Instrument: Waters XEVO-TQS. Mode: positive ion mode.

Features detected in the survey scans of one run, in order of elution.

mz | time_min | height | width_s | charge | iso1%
347.737 | 13.39 | 4.6e6 | 38 | - | -
240.923 | 13.39 | 4.2e6 | 22 | - | -
305.769 | 13.42 | 9.5e6 | 82 | - | -
348.179 | 13.42 | 6.0e6 | 52 | - | -
345.784 | 13.42 | 6.0e6 | 58 | - | -
334.945 | 13.42 | 5.5e6 | 68 | - | -
347.864 | 13.42 | 4.9e6 | 22 | - | -
346.540 | 13.45 | 6.3e6 | 70 | - | -
335.198 | 13.45 | 6.1e6 | 66 | - | -
348.242 | 13.45 | 5.9e6 | 62 | - | -
305.832 | 13.49 | 8.1e6 | 114 | - | -
305.958 | 13.49 | 7.0e6 | 82 | - | -
429.969 | 13.49 | 5.3e6 | 46 | - | -
90.608 | 13.49 | 5.2e6 | 60 | - | -
429.402 | 13.49 | 4.3e6 | 14 | - | -
268.715 | 13.49 | 4.1e6 | 12 | - | -
429.906 | 13.52 | 6.3e6 | 52 | - | -
306.462 | 13.52 | 6.3e6 | 70 | - | -
430.347 | 13.52 | 5.8e6 | 54 | - | -
389.578 | 13.52 | 5.0e6 | 40 | - | -
363.239 | 13.52 | 4.3e6 | 12 | - | -
241.049 | 13.55 | 4.1e6 | 18 | - | -
334.756 | 13.59 | 1.1e7 | 74 | - | -
281.634 | 13.59 | 4.6e6 | 28 | - | -
429.717 | 13.62 | 4.1e6 | 16 | - | -
402.685 | 13.62 | 4.1e6 | 14 | - | -
359.521 | 13.69 | 5.0e6 | 14 | - | -
430.536 | 13.69 | 4.9e6 | 64 | - | -
281.697 | 13.79 | 4.4e6 | 12 | - | -
429.339 | 13.95 | 5.4e6 | 54 | 2 | 68
340.995 | 13.99 | 4.8e6 | 8 | - | -
340.869 | 14.02 | 5.1e6 | 30 | - | -
227.752 | 14.02 | 4.1e6 | 20 | - | -
428.456 | 14.05 | 5.3e6 | 58 | - | -
115.063 | 14.09 | 5.0e6 | 10 | - | -
113.046 | 14.12 | 4.4e6 | 18 | - | -
112.857 | 14.15 | 4.8e6 | 20 | - | -
112.731 | 14.15 | 4.4e6 | 20 | - | -
132.396 | 14.19 | 5.6e6 | 40 | - | -
112.983 | 14.19 | 5.0e6 | 42 | - | -
112.920 | 14.19 | 4.8e6 | 28 | - | -
112.605 | 14.19 | 4.5e6 | 24 | - | -
341.121 | 14.22 | 4.6e6 | 30 | - | -
113.109 | 14.22 | 4.3e6 | 24 | - | -
114.622 | 14.26 | 4.4e6 | 18 | - | -
282.327 | 14.29 | 4.3e6 | 22 | - | -
228.382 | 14.32 | 4.7e6 | 12 | - | -
340.932 | 14.32 | 4.3e6 | 16 | - | -
355.551 | 14.32 | 3.9e6 | 14 | - | -
283.209 | 14.32 | 3.9e6 | 16 | - | -
340.743 | 14.36 | 4.5e6 | 10 | - | -
308.164 | 14.36 | 4.0e6 | 18 | - | -
149.098 | 14.39 | 5.3e6 | 32 | - | -
112.668 | 14.39 | 5.2e6 | 22 | - | -
114.811 | 14.42 | 5.0e6 | 44 | - | -
283.083 | 14.42 | 4.7e6 | 10 | - | -
281.507 | 14.42 | 4.6e6 | 34 | - | -
281.570 | 14.46 | 4.7e6 | 20 | - | -
251.006 | 14.46 | 4.6e6 | 32 | - | -
148.720 | 14.52 | 4.8e6 | 28 | - | -
281.634 | 14.52 | 4.5e6 | 36 | - | -
457.630 | 14.56 | 6.2e6 | 10 | - | -
398.526 | 14.59 | 4.2e6 | 14 | - | -
115.063 | 14.62 | 5.1e6 | 28 | - | -
114.937 | 14.62 | 4.5e6 | 50 | - | -
356.181 | 14.62 | 4.5e6 | 14 | - | -
227.626 | 14.66 | 4.1e6 | 18 | - | -
250.943 | 14.69 | 4.6e6 | 14 | - | -
371.557 | 14.72 | 4.0e6 | 10 | - | -
